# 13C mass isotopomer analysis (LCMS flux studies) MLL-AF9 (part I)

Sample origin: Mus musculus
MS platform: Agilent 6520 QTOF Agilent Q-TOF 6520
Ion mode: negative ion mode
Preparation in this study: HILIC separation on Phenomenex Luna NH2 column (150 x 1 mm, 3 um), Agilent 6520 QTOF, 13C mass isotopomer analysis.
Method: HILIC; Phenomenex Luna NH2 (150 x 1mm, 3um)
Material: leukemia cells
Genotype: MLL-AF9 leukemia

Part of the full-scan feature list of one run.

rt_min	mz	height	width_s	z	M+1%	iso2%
1.64	177.025	1.8e3	7	-	-	-
1.64	543.279	1.8e3	11	-	-	-
1.64	488.259	1.6e3	8	-	-	-
1.66	172.956	5.8e3	15	-	-	-
1.66	670.222	4.0e3	9	-	-	-
1.66	470.253	3.2e3	9	-	-	-
1.66	154.946	2.6e3	20	-	-	-
1.66	472.246	2.1e3	11	-	-	-
1.66	210.931	1.9e3	12	-	-	-
1.66	314.905	1.8e3	12	-	-	-
1.66	329.920	1.6e3	8	-	-	-
1.66	460.227	1.4e3	14	-	-	-
1.66	358.152	1.3e3	8	-	-	-
1.68	141.016	3.8e3	17	-	-	-
1.68	640.278	3.5e3	14	-	-	-
1.68	197.806	2.3e3	14	-	-	-
1.69	724.487	4.1e3	5	-	-	-
1.69	800.499	2.2e3	18	-	-	-
1.69	444.137	1.5e3	4	-	-	-
1.73	499.251	5.1e3	10	1	38	-
1.73	538.254	4.4e3	7	-	-	-
1.73	471.252	3.3e3	12	-	-	-
1.73	684.237	2.8e3	5	1	38	75
1.73	650.262	1.4e3	5	-	-	-
1.74	648.262	3.5e3	5	-	-	-
1.76	723.592	5.8e3	16	1	49	14
1.76	529.290	1.9e3	13	-	-	-
1.76	722.596	1.5e3	9	-	-	-
1.76	525.135	1.2e3	6	-	-	-
1.78	379.260	3.7e3	7	-	-	-
1.78	621.320	3.0e3	16	1	45	51
1.78	695.560	2.0e3	7	1	47	-
1.78	431.182	1.3e3	7	-	-	-
1.79	585.342	4.2e3	13	1	40	-
1.81	343.169	4.4e3	16	1	28	-
1.81	374.248	2.8e3	9	-	-	-
1.81	630.500	2.6e3	6	-	-	-
1.81	242.174	1.7e3	19	-	-	-
1.81	467.165	1.3e3	6	-	-	-
1.83	434.313	3.5e3	8	-	-	-
1.83	515.296	3.2e3	13	-	-	-
1.83	221.153	2.4e3	20	-	-	-
1.83	531.296	1.9e3	14	-	-	-
1.83	429.303	1.8e3	6	-	-	-
1.83	385.258	1.6e3	9	-	-	-
1.83	286.100	1.2e3	13	-	-	-
1.84	465.301	4.1e3	14	1	37	-
1.84	607.287	4.0e3	17	1	41	49
1.84	463.320	3.2e3	12	-	-	-
1.84	515.304	3.0e3	10	-	-	-
1.84	219.174	2.8e3	17	-	-	-
1.84	371.277	2.1e3	18	-	-	-
1.84	289.214	2.1e3	8	-	-	-
1.84	533.125	1.8e3	14	-	-	-
1.84	572.314	1.6e3	13	-	-	-
1.84	333.227	1.5e3	18	-	-	-
1.84	453.161	1.3e3	8	-	-	-
1.84	541.327	1.3e3	12	-	-	-
1.84	809.595	1.3e3	4	-	-	-
1.84	695.573	1.3e3	4	-	-	-
1.86	413.276	5.9e3	7	-	-	-
1.86	410.264	4.3e3	21	-	-	-
1.86	392.288	3.6e3	16	-	-	-
1.86	519.109	3.5e3	18	-	-	-
1.86	387.274	3.3e3	17	1	35	-
1.86	475.359	2.8e3	12	1	42	-
1.86	466.159	2.6e3	11	-	-	-
1.86	571.312	2.0e3	11	-	-	-
1.86	521.110	1.9e3	19	-	-	-
1.86	376.282	1.7e3	14	-	-	-
1.86	406.300	1.4e3	10	-	-	-
1.86	459.206	1.4e3	11	-	-	-
1.88	530.299	5.5e3	16	-	-	-
1.88	411.267	4.6e3	19	-	-	-
1.88	379.257	3.8e3	11	-	-	-
1.88	297.243	3.1e3	14	1	28	-
1.88	369.246	2.5e3	25	-	-	-
1.88	579.352	2.2e3	10	-	-	-
1.88	464.324	1.8e3	11	-	-	-
1.88	361.260	1.8e3	16	-	-	-
1.88	558.325	1.7e3	13	-	-	-
1.88	516.309	1.7e3	14	-	-	-
1.88	373.292	1.6e3	8	-	-	-
1.88	377.287	1.3e3	6	-	-	-
1.89	437.289	5.7e3	18	1	31	78
1.89	554.341	3.9e3	13	-	-	-
1.89	532.301	2.6e3	11	-	-	-
1.89	315.287	2.2e3	17	-	-	-
1.89	279.230	2.1e3	9	-	-	-
1.89	580.355	2.1e3	14	-	-	-
1.89	556.323	2.0e3	11	-	-	-
1.89	723.978	1.9e3	13	-	-	-
1.89	480.309	1.7e3	16	-	-	-
1.89	299.258	1.7e3	14	-	-	-
1.89	771.511	1.6e3	12	-	-	-
1.89	256.059	1.5e3	13	-	-	-
1.89	406.304	1.3e3	15	-	-	-
1.91	416.308	4.7e3	18	-	-	-
1.91	269.247	1.4e3	20	-	-	-
1.91	582.367	1.3e3	7	-	-	-
